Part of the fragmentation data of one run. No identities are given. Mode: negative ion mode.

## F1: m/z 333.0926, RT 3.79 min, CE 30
intense, over 30%	220.929, 89.023, 88.986
moderate, 10 to 30%	243.061, 162.924, 148.908
faint, up to 10%	244.064, 221.932, 200.988, 200.055, 190.919, 164.903, 134.929, 122.892, 111.018, 110.023, 90.026, 60.991

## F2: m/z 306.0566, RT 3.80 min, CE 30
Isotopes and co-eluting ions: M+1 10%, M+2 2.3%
intense, over 30%	61.987
faint, up to 10%	143.045

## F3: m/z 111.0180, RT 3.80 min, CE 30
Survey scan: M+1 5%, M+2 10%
intense, over 30%	111.018
faint, up to 10%	84.007, 83.085, 83.031, 83.012

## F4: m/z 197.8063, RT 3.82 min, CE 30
intense, over 30%	197.806, 162.837, 160.840
faint, up to 10%	159.877, 155.106, 154.903, 153.898, 141.911, 123.900, 122.892, 103.918, 61.987

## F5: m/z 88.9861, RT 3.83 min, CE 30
intense, over 30%	88.986, 60.991
moderate, 10 to 30%	71.012
faint, up to 10%	87.007

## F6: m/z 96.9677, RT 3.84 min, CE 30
intense, over 30%	78.957
moderate, 10 to 30%	96.968
faint, up to 10%	79.956

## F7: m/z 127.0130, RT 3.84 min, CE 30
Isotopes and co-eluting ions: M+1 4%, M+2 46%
intense, over 30%	127.013
moderate, 10 to 30%	82.028
faint, up to 10%	84.044

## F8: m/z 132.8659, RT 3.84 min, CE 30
intense, over 30%	132.866
moderate, 10 to 30%	107.034
faint, up to 10%	115.002, 92.024, 89.023, 87.043, 87.007, 71.012

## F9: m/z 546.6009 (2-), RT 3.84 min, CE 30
intense, over 30%	606.072, 243.061, 111.018
moderate, 10 to 30%	607.074, 454.910, 384.983, 282.038, 272.957, 200.055, 158.924, 110.023, 78.957
faint, up to 10%	879.071, 827.019, 518.735, 472.920, 472.215, 435.405, 408.905, 402.993, 362.002, 323.027, 305.014, 302.532, 300.046, 244.064, 203.895, 201.496, 176.935, 152.033, 140.034, 112.022, 96.967, 96.838, 93.993, 78.842

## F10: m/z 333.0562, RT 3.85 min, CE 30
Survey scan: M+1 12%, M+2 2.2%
intense, over 30%	220.929, 89.023, 88.986
moderate, 10 to 30%	243.061, 162.924, 148.908
faint, up to 10%	221.932, 220.951, 200.987, 200.055, 190.918, 152.034, 134.928, 122.892, 111.018, 110.023, 89.989, 60.991

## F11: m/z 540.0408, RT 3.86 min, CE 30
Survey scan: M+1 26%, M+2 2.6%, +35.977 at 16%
intense, over 30%	540.042, 428.014, 315.987
moderate, 10 to 30%	370.009, 331.994, 298.996, 257.982, 219.966, 111.018
faint, up to 10%	429.017, 426.019, 408.011, 398.004, 371.013, 369.001, 355.993, 342.986, 332.996, 328.045, 316.990, 296.980, 285.977, 272.955, 256.974, 243.966, 237.967, 230.958, 199.950, 186.968, 185.960, 158.924, 134.045, 103.918, 96.968, 78.957, 60.006

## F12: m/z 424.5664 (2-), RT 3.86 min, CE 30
intense, over 30%	606.071, 243.061, 111.018
moderate, 10 to 30%	384.982, 282.036, 272.956, 200.055, 158.924, 110.023, 96.968, 78.957
faint, up to 10%	650.667, 613.010, 607.076, 563.064, 507.415, 494.048, 402.992, 362.004, 323.029, 311.992, 276.634, 272.086, 260.954, 244.064, 180.065, 176.934, 152.034, 150.986, 143.044, 140.034, 112.022, 106.574, 78.126

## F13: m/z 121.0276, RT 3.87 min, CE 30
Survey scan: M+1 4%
intense, over 30%	121.028
moderate, 10 to 30%	94.028
faint, up to 10%	108.020, 93.033, 68.012, 66.033, 61.987

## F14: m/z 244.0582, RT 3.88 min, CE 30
intense, over 30%	201.058, 111.026, 110.023
moderate, 10 to 30%	200.055, 153.038, 152.034, 141.037, 140.033, 83.031, 82.028
faint, up to 10%	202.060, 197.906, 183.047, 154.032, 125.042, 124.038, 123.026, 122.023, 118.021, 112.028, 112.021, 109.047, 108.044, 67.036, 66.033, 61.987

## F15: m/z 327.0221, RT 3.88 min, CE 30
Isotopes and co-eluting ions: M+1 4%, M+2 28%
intense, over 30%	82.952
moderate, 10 to 30%	243.061, 200.055, 110.023
faint, up to 10%	259.056, 214.958, 196.865, 164.912, 152.033, 140.033, 126.974, 111.018, 106.080, 84.007, 61.986

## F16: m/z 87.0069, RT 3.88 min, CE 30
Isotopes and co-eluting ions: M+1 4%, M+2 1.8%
intense, over 30%	87.007
moderate, 10 to 30%	68.169
faint, up to 10%	78.547, 73.504, 60.905, 59.012

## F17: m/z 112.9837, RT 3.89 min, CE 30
intense, over 30%	68.994
moderate, 10 to 30%	85.028, 69.033
faint, up to 10%	112.984, 93.880, 86.023, 72.007, 71.012, 70.028, 57.033

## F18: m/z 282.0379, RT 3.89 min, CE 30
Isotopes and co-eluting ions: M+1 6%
intense, over 30%	244.064
moderate, 10 to 30%	282.038, 245.065, 201.058, 112.021, 111.026, 111.018
faint, up to 10%	265.179, 219.844, 121.019, 110.023, 78.957

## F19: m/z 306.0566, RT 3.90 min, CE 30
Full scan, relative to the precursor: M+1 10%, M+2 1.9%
intense, over 30%	61.987
faint, up to 10%	143.044, 69.766

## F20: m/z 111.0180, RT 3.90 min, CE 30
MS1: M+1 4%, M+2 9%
intense, over 30%	111.018
faint, up to 10%	68.012, 67.017

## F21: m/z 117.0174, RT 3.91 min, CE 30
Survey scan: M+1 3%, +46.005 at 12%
intense, over 30%	73.028
moderate, 10 to 30%	117.017, 99.924
faint, up to 10%	100.924, 99.007, 74.031, 74.023, 72.007, 71.048, 59.012

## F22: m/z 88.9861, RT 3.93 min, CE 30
intense, over 30%	88.986, 60.991
faint, up to 10%	87.007, 71.012, 59.012

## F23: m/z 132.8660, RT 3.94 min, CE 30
intense, over 30%	132.866
faint, up to 10%	115.002, 107.034, 92.024, 89.023, 87.043, 87.007, 71.012

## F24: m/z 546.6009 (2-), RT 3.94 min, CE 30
intense, over 30%	606.071, 384.983, 243.061, 111.018
moderate, 10 to 30%	607.075, 454.910, 362.004, 282.036, 272.956, 200.055, 158.923, 110.023, 78.957
faint, up to 10%	995.107, 960.255, 619.265, 518.736, 472.921, 447.435, 408.904, 402.992, 385.987, 323.028, 308.980, 305.019, 302.532, 300.047, 260.957, 244.064, 242.960, 205.458, 176.934, 153.029, 152.033, 140.033, 96.968

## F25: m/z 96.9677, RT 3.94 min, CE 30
intense, over 30%	78.957
moderate, 10 to 30%	96.968
faint, up to 10%	79.955

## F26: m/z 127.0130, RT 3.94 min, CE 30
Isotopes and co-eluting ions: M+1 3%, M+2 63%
intense, over 30%	127.013
moderate, 10 to 30%	84.044, 82.028
faint, up to 10%	117.982, 99.006, 83.048, 83.012

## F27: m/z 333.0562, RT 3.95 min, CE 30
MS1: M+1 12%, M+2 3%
intense, over 30%	220.929, 89.023, 88.986
moderate, 10 to 30%	243.061, 162.924, 148.908
faint, up to 10%	221.932, 220.951, 200.987, 200.055, 190.918, 152.034, 134.929, 122.892, 111.018, 110.023, 90.026, 60.991

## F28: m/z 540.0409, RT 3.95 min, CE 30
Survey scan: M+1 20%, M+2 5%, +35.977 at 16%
intense, over 30%	540.042, 428.014, 315.987
moderate, 10 to 30%	370.009, 331.994, 298.996, 257.982, 219.966, 111.018
faint, up to 10%	429.017, 426.018, 408.009, 398.004, 371.012, 369.001, 355.994, 342.986, 332.996, 328.044, 316.990, 296.981, 285.977, 272.956, 258.984, 255.977, 243.966, 237.967, 230.958, 199.951, 186.968, 185.960, 182.948, 158.924, 103.918, 78.957, 60.006

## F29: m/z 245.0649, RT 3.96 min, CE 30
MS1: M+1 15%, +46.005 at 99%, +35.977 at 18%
intense, over 30%	245.066, 202.060, 112.027, 111.026, 110.023
moderate, 10 to 30%	154.039, 152.034, 142.038, 82.028, 66.033
faint, up to 10%	203.063, 201.058, 200.055, 199.900, 155.033, 153.038, 153.027, 141.037, 140.033, 124.038, 124.027, 123.026, 122.023, 113.030, 113.023, 111.018, 108.043, 96.043, 94.028, 83.031, 67.037, 61.987

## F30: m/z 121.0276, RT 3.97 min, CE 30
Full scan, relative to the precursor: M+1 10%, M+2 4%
intense, over 30%	121.028
moderate, 10 to 30%	94.028
faint, up to 10%	108.020, 93.033, 68.012, 66.033, 61.986

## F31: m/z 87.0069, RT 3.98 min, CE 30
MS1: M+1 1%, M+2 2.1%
intense, over 30%	87.007
moderate, 10 to 30%	68.170
faint, up to 10%	59.012

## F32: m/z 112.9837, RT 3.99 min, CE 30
intense, over 30%	68.994
moderate, 10 to 30%	85.028, 69.033
faint, up to 10%	112.984, 86.023, 71.012, 62.001, 57.033

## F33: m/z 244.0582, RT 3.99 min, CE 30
intense, over 30%	201.058, 111.026, 110.023
moderate, 10 to 30%	200.055, 153.038, 152.034, 141.037, 83.031, 82.028
faint, up to 10%	202.059, 183.048, 154.032, 142.038, 140.033, 125.042, 124.038, 123.026, 122.023, 112.028, 112.021, 109.047, 108.043, 97.047, 68.022, 68.018, 68.012, 67.037, 66.033, 61.986

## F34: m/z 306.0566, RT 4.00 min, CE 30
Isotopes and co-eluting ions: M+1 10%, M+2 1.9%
intense, over 30%	61.987
faint, up to 10%	69.766

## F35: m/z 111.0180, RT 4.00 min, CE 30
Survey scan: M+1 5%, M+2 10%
intense, over 30%	111.018
faint, up to 10%	83.031, 68.012

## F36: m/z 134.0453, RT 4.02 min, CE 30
intense, over 30%	134.045
moderate, 10 to 30%	107.034, 92.024

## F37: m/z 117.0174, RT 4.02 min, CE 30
intense, over 30%	73.028
moderate, 10 to 30%	117.017, 99.924
faint, up to 10%	99.007, 74.031, 74.023, 72.007, 71.048, 59.012

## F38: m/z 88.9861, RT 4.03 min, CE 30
intense, over 30%	88.986, 60.991
moderate, 10 to 30%	87.007
faint, up to 10%	71.012, 59.012

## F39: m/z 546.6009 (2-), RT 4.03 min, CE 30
intense, over 30%	606.072, 384.983, 243.061, 111.018
moderate, 10 to 30%	607.075, 454.911, 402.994, 282.037, 272.956, 200.055, 110.023, 78.957
faint, up to 10%	608.076, 563.065, 472.921, 408.905, 362.004, 323.026, 308.982, 305.016, 302.531, 300.047, 266.879, 244.064, 243.086, 242.960, 201.058, 176.934, 158.923, 153.029, 152.033, 140.034, 112.022, 96.968, 96.832, 82.028

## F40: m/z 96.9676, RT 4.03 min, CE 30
intense, over 30%	78.957
moderate, 10 to 30%	96.968
faint, up to 10%	79.955

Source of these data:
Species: Homo sapiens
Study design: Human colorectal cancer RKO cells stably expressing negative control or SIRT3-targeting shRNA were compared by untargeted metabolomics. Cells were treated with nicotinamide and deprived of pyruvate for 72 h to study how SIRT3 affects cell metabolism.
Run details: material: colorectal cancer cells; genotype: SIRT3 knockdown (shSIRT3); method: negative mode, HSS T3 reversed phase; strain: RKO; treatment: nicotinamide 10 mM for 6 h, then pyruvate deprivation; time: 72 h pyruvate deprivation
Dataset: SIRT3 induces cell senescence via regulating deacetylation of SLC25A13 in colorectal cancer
